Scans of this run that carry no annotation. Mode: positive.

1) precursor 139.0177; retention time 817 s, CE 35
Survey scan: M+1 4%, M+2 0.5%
strong (>30%): 56.966
medium (5-30%): 97.992 116.002 72.906 72.878
weak (<5%): 72.900 62.966

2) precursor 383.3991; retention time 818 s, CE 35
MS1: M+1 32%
strong (>30%): 266.957 193.134 308.936 248.946 316.381 282.881 73.983
medium (5-30%): 167.967 80.915 168.109 210.117

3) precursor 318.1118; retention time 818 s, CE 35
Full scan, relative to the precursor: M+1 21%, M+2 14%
strong (>30%): 313.106 290.090 295.096 248.043
medium (5-30%): 254.033 270.064 318.112 272.044 288.075 272.080 230.033 216.199 219.017 201.007 268.049 216.186

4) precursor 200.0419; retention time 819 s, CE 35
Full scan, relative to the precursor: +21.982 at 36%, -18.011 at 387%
strong (>30%): 177.026 119.019 136.000 154.010 159.016 194.987 150.976 137.030 102.055
medium (5-30%): 152.974 176.951 76.928 132.966 200.042 134.013 127.086 62.949 152.102

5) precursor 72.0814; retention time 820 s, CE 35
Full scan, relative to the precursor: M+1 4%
strong (>30%): 72.081
medium (5-30%): 55.055
weak (<5%): 57.058

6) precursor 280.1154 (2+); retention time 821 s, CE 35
strong (>30%): 280.115
medium (5-30%): 250.609 241.100 257.113
weak (<5%): 209.092 245.113 228.596 249.601 225.087 235.100 211.089 232.094 251.980 257.095 212.938 333.129 272.604 230.948

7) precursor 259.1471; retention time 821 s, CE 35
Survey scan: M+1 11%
strong (>30%): 212.976 235.992
medium (5-30%): 219.989 212.960 175.111 71.877 68.914 194.949 217.159 57.071 219.978 240.776 68.982 71.977 119.959 172.075

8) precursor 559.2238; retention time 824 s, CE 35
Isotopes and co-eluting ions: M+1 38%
strong (>30%): 541.213 209.092 333.129
medium (5-30%): 165.102 150.079 163.086 259.736 172.047 409.382 340.264 113.967

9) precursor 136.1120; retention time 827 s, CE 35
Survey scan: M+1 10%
strong (>30%): 136.112
weak (<5%): 121.089

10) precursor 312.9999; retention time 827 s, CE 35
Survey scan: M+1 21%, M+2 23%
strong (>30%): 91.055 158.015 304.916 176.025 149.023 286.906 153.009
medium (5-30%): 134.999 199.042 271.930 181.031 289.941 307.939 71.990 72.024 112.099 63.992 84.084

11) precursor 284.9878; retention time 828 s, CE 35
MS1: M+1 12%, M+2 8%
strong (>30%): 128.953 219.133 244.067 219.145 241.081 261.979 150.976 132.966 262.076 197.092 173.992 168.986 62.900 102.101 186.997 70.036

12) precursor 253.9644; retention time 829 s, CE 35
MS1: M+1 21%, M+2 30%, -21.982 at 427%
strong (>30%): 230.949 212.938 248.947
medium (5-30%): 253.964 218.750

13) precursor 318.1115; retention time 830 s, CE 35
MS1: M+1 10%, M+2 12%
strong (>30%): 313.106 295.095 290.090 248.043
medium (5-30%): 270.064 254.033 318.111 272.080 288.074 272.043 230.033 268.048 219.018 286.060 201.006
weak (<5%): 293.080

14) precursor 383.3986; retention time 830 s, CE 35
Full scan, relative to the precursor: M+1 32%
strong (>30%): 219.094 266.957 193.134 282.934
medium (5-30%): 308.934 289.994 224.926

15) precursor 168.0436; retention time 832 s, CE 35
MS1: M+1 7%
strong (>30%): 145.028 102.022 120.033 163.038
medium (5-30%): 122.012 140.022 163.020 145.010 168.044 143.049 125.038 84.012 140.004

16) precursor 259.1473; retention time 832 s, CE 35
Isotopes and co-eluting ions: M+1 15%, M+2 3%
strong (>30%): 212.976 235.992
medium (5-30%): 209.968 212.962 179.008 80.933

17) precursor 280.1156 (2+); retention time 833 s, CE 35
strong (>30%): 280.115
medium (5-30%): 241.100 230.949 212.938 251.980 250.609
weak (<5%): 257.113 228.595 245.113 249.601 225.086 209.092 246.092 235.099 253.932 333.129 213.087 263.599

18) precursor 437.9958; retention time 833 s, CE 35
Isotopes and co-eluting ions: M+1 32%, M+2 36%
strong (>30%): 274.960
medium (5-30%): 354.672 165.213 239.149 54.961 50.069 231.221 125.043 140.051 208.118 63.029

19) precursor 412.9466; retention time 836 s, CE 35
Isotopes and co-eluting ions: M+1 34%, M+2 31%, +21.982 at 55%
strong (>30%): 216.127
medium (5-30%): 252.978 208.967 379.354 212.054 114.024 54.900

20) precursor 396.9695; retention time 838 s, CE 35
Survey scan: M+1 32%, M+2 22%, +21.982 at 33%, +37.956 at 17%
strong (>30%): 216.006 211.000 280.902 192.989 370.898 326.887 377.314 226.906 274.960 280.105 316.307

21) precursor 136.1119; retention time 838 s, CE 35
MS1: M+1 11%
strong (>30%): 136.112
weak (<5%): 121.089

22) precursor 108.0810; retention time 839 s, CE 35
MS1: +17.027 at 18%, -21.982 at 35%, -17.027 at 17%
strong (>30%): 108.081
weak (<5%): 106.530 66.413 63.610 70.853 69.021 52.493 54.594

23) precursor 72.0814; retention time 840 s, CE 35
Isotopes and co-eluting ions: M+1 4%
strong (>30%): 72.081
medium (5-30%): 55.055
weak (<5%): 57.058

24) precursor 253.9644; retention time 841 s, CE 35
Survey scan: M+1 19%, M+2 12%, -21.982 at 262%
strong (>30%): 212.938 230.949 248.947
medium (5-30%): 253.964

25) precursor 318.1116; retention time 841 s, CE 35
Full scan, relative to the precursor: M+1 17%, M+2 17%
strong (>30%): 313.106 290.090 295.096 248.044
medium (5-30%): 254.033 272.043 272.080 270.064 288.074 318.112 230.033 218.746 219.017 268.048 201.006 286.059

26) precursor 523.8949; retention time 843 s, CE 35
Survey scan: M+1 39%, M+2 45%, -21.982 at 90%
strong (>30%): 214.247
medium (5-30%): 272.961 271.029 301.877 211.138 291.798 274.290 135.168

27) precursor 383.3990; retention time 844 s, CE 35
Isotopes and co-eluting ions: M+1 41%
strong (>30%): 266.958 218.748 267.958 308.934 307.939 290.924 292.938 158.098 193.133 71.968 301.995 379.083 248.947 252.831 104.010 227.145 110.040 82.079

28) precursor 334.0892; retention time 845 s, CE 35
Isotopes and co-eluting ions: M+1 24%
strong (>30%): 288.057 306.068
medium (5-30%): 311.072 286.041 329.084 270.047 304.053 226.926
weak (<5%): 62.927

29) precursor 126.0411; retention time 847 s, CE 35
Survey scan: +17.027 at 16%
strong (>30%): 102.022 109.005 103.025 121.036 120.033 101.025 119.036 121.015
medium (5-30%): 85.051 102.970

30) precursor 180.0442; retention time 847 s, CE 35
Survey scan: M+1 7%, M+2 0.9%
strong (>30%): 134.012 56.966 116.002 97.992
medium (5-30%): 152.023 174.991 157.028 134.999 139.018 153.009 156.981
weak (<5%): 176.025

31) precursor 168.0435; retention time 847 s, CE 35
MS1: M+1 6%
strong (>30%): 145.028 102.022 120.033 163.038
medium (5-30%): 122.012 140.022 168.043 163.020 125.038 143.049 84.012
weak (<5%): 140.004

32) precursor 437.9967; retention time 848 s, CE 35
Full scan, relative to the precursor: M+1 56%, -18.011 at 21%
strong (>30%): 274.959 326.885 89.060 133.086 122.890
medium (5-30%): 241.130 123.076 158.988 434.424 286.917

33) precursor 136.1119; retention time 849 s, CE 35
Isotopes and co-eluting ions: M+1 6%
strong (>30%): 136.112
weak (<5%): 121.089

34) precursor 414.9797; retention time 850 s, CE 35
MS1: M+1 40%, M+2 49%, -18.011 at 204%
strong (>30%): 119.086 251.981 393.486 208.125 361.131 339.739 175.023 121.884 72.047 70.041 169.881

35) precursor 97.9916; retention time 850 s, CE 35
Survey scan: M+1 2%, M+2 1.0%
strong (>30%): 56.966

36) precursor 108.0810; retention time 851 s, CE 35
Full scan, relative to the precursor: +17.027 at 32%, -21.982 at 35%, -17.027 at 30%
strong (>30%): 108.081
weak (<5%): 82.072 82.112 57.026 68.957 52.066 68.993

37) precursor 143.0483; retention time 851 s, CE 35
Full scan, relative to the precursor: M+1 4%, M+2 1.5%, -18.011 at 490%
strong (>30%): 137.998 102.022 100.112
medium (5-30%): 60.958 119.988 120.032 71.942 68.933 120.024 115.995 128.855 75.009 110.057

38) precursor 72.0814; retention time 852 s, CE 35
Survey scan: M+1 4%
strong (>30%): 72.081
medium (5-30%): 55.055
weak (<5%): 57.058

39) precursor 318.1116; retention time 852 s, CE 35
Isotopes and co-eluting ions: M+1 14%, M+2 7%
strong (>30%): 313.106 290.090 295.096 248.044
medium (5-30%): 270.064 254.033 288.075 216.049 272.079 230.033 272.043 318.112 268.049 219.017 201.007
weak (<5%): 277.086 286.059 128.056

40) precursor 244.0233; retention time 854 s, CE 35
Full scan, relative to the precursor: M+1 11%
strong (>30%): 197.992 179.981 100.025
medium (5-30%): 118.035 202.997 221.008 233.967 215.956 238.972 238.935 82.014 226.180

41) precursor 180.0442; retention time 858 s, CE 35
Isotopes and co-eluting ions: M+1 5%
strong (>30%): 153.009 134.999 176.025
medium (5-30%): 158.015

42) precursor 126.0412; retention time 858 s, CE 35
strong (>30%): 102.022 103.026 120.032 109.005 101.025 121.015 121.036 119.036
medium (5-30%): 84.960 84.927 126.041 120.014 56.923

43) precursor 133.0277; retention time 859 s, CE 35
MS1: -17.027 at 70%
strong (>30%): 72.081 105.070

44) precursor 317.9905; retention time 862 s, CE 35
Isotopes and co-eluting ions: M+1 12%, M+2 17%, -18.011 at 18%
strong (>30%): 313.106 295.096 290.090 248.043
medium (5-30%): 254.033 288.075 270.065 272.080 230.033 272.044 197.992 219.017 178.997 197.008 268.048 201.007
weak (<5%): 93.979 231.247

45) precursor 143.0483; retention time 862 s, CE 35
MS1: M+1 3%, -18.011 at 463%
strong (>30%): 100.112 137.998 60.958 120.024 95.050 97.076 72.081 127.063 50.029 51.903

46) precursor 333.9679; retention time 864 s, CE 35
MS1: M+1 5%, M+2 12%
strong (>30%): 288.057 306.068 269.926 287.936
medium (5-30%): 304.052 292.942 91.068 66.065 106.950

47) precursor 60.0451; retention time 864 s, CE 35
strong (>30%): 60.064 60.045 60.058

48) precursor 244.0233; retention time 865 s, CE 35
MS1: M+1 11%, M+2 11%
strong (>30%): 197.992 179.981 100.025
medium (5-30%): 221.007 202.997 118.035 82.014

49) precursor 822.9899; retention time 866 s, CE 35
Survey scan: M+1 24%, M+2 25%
strong (>30%): 248.021 133.028 363.015
medium (5-30%): 230.995 478.009 345.989
weak (<5%): 217.965

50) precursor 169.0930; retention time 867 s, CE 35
strong (>30%): 104.074 122.085 151.083 154.074
medium (5-30%): 146.031 154.042 65.967 55.019

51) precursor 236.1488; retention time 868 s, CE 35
strong (>30%): 236.149 219.987 213.969 190.953
medium (5-30%): 230.933 71.930 141.000 173.885 69.028 84.963

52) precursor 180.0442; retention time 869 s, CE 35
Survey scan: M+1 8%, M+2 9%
strong (>30%): 100.025 134.012 118.035 56.966 116.002
medium (5-30%): 152.023 97.992 157.029 123.041 141.051 174.976 174.939 136.045 82.014 57.071
weak (<5%): 139.017

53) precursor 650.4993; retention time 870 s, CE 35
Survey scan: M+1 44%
strong (>30%): 133.028 248.022
medium (5-30%): 363.015 478.009 230.995 593.003 378.928
weak (<5%): 271.305 460.985 182.106 327.097 355.319 193.800 395.782

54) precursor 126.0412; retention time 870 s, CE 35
strong (>30%): 102.022 109.005 85.051 121.015 101.025 121.036 103.026 120.033 119.036 57.001

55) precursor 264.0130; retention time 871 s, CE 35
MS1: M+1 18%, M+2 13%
strong (>30%): 215.012 194.946 217.999 197.992 120.014 217.962 176.936
medium (5-30%): 199.952 197.008 179.981 199.989 118.035 148.112 173.992 120.033 138.043 141.003 116.031

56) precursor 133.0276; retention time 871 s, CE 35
strong (>30%): 120.103 87.953 70.888 119.117

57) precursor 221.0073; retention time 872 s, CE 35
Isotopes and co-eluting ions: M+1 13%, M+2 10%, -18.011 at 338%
strong (>30%): 197.992 118.035 179.981 216.002 100.025 136.045
medium (5-30%): 192.949 221.008 174.939 202.997 215.965 197.954 218.088
weak (<5%): 82.014

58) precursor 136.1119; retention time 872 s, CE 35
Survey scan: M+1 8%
strong (>30%): 136.112
weak (<5%): 121.089

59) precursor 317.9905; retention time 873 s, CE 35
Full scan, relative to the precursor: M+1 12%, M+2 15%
strong (>30%): 313.106 290.091 197.992 295.096 248.043 179.981 178.997 197.007
medium (5-30%): 301.998 270.065 173.992 276.964 272.044 254.033 266.882 232.933 100.091 55.062

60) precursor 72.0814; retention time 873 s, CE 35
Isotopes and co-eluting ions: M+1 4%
strong (>30%): 72.081
medium (5-30%): 55.055
weak (<5%): 57.058

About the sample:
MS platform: Q Exactive
Preparation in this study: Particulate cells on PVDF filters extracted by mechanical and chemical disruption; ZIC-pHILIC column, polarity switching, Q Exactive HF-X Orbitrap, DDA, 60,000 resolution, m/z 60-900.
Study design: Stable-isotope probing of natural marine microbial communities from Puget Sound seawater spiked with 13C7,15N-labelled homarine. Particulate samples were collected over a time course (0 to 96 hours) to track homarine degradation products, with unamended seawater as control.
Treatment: 13C7,15N-labelled homarine
Method: HILIC positive mode DDA
Setting: Puget Sound seawater, 8 m depth, summer
Material: marine particulate matter on filter
Dose: 90 nM
Time: 48 hours
Latitude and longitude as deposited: 48.15 N, 123.01 W
Title: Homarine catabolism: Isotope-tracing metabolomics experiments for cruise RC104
